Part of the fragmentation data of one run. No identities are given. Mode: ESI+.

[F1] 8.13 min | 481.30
151.15; I=1,
169.08; I=1,
209.08; I=1,
264.12; I=1,
276.93; I=1,
353.25; I=1,
355.22; I=9,
356.22; I=1,
373.20; I=1,
379.27; I=1,
381.78; I=1,
381.82; I=1,
413.86; I=1,
415.75; I=1,
437.22; I=1,
446.28; I=1,
456.09; I=1,
479.21; I=1,
479.26; I=1,
479.36; I=1,
481.29; I=100,
481.41; I=1

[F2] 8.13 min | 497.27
158.97; I=12,
203.48; I=6,
226.95; I=7,
267.14; I=6,
353.28; I=5,
364.94; I=5,
415.26; I=5,
453.32; I=6,
494.57; I=12,
494.76; I=7,
495.30; I=5,
495.57; I=13,
497.27; I=100,
497.33; I=12,
497.45; I=4

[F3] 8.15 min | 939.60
288.92; I=5,
292.91; I=7,
304.63; I=6,
355.22; I=8,
441.15; I=7,
448.48; I=6,
467.35; I=5,
470.31; I=5,
481.29; I=100,
482.29; I=48,
483.30; I=10,
483.97; I=5,
485.24; I=12,
486.27; I=5,
497.26; I=6,
533.11; I=5,
599.76; I=5,
641.73; I=6,
693.69; I=5,
744.46; I=5,
852.24; I=8,
870.83; I=5

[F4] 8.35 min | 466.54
203.92; I=9,
222.93; I=8,
226.95; I=7,
246.15; I=7,
262.93; I=15,
299.19; I=8,
303.18; I=10,
307.86; I=8,
330.94; I=8,
353.26; I=11,
356.19; I=9,
357.20; I=7,
408.82; I=5,
435.12; I=8,
446.21; I=9,
447.29; I=6,
450.44; I=7,
460.17; I=9,
466.34; I=11,
466.45; I=7,
466.53; I=100

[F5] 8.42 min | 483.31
133.09; I=5,
198.95; I=5,
220.93; I=5,
226.95; I=5,
240.91; I=5,
277.22; I=5,
288.92; I=9,
304.90; I=6,
317.01; I=5,
330.06; I=5,
357.23; I=6,
381.20; I=5,
389.99; I=5,
413.25; I=5,
438.06; I=5,
443.08; I=5,
463.76; I=7,
466.88; I=6,
480.27; I=5,
481.29; I=20,
483.31; I=100,
483.71; I=6

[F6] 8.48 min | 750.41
83.12; I=10,
195.00; I=22,
255.04; I=9,
313.27; I=10,
326.89; I=11,
459.79; I=9,
505.80; I=11,
533.78; I=11,
577.53; I=11,
584.81; I=10,
600.70; I=9,
653.33; I=10,
655.31; I=9,
662.75; I=10,
668.79; I=10,
671.24; I=13,
693.35; I=22,
695.34; I=10,
709.38; I=100,
710.38; I=81,
711.37; I=41,
712.38; I=40

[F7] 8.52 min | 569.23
97.06; I=4,
135.05; I=4,
174.16; I=4,
220.93; I=5,
226.95; I=11,
235.08; I=4,
263.13; I=5,
273.80; I=6,
285.14; I=4,
288.92; I=4,
294.94; I=5,
362.92; I=9,
422.10; I=4,
430.92; I=8,
439.88; I=5,
458.85; I=4,
458.93; I=5,
462.85; I=4,
518.03; I=6,
529.22; I=5,
569.23; I=100,
569.34; I=7

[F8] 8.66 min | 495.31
109.06; I=2,
116.04; I=2,
158.96; I=2,
226.95; I=9,
288.93; I=5,
289.92; I=2,
292.97; I=2,
356.91; I=2,
369.24; I=7,
370.24; I=4,
373.60; I=2,
389.21; I=2,
394.86; I=2,
434.34; I=2,
451.23; I=2,
455.28; I=2,
460.29; I=2,
493.07; I=2,
493.24; I=2,
495.15; I=2,
495.31; I=100,
495.56; I=12

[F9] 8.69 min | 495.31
158.96; I=4,
200.95; I=2,
220.93; I=3,
226.95; I=10,
288.92; I=8,
294.94; I=2,
298.85; I=2,
369.24; I=8,
370.24; I=5,
371.25; I=2,
371.29; I=2,
387.24; I=2,
400.26; I=2,
447.53; I=2,
451.31; I=2,
453.30; I=2,
465.85; I=2,
471.35; I=2,
487.30; I=2,
494.97; I=2,
495.31; I=100,
495.57; I=11

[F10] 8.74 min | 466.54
129.05; I=5,
208.95; I=5,
226.97; I=5,
237.62; I=6,
240.87; I=4,
262.92; I=6,
319.25; I=5,
330.91; I=5,
331.03; I=4,
347.23; I=6,
351.71; I=7,
353.26; I=5,
393.87; I=5,
399.20; I=5,
401.20; I=5,
422.35; I=5,
458.80; I=5,
463.44; I=6,
466.31; I=5,
466.53; I=100,
466.81; I=6,
466.90; I=5

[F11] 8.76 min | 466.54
107.08; I=5,
147.12; I=6,
163.07; I=7,
180.09; I=8,
184.89; I=5,
219.02; I=7,
263.11; I=6,
271.11; I=6,
308.85; I=5,
314.87; I=6,
330.90; I=8,
333.99; I=6,
392.79; I=6,
397.31; I=5,
406.82; I=6,
410.42; I=8,
415.31; I=5,
421.26; I=5,
423.82; I=6,
463.21; I=7,
466.32; I=10,
466.53; I=100

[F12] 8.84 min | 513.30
177.13; I=7,
194.93; I=6,
219.95; I=7,
226.95; I=17,
264.93; I=8,
311.13; I=6,
343.82; I=6,
438.36; I=6,
496.81; I=9,
510.57; I=7,
511.27; I=6,
511.32; I=5,
513.14; I=6,
513.29; I=100

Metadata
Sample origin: Cyanobacteria
Acquired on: maXis
Study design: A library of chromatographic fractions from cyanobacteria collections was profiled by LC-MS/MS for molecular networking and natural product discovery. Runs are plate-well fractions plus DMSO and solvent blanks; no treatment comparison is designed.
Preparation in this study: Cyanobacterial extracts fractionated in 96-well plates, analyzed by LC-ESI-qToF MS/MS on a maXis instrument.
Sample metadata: method: LC-ESI-qToF MS/MS, maXis
Study: Cyanobacteria
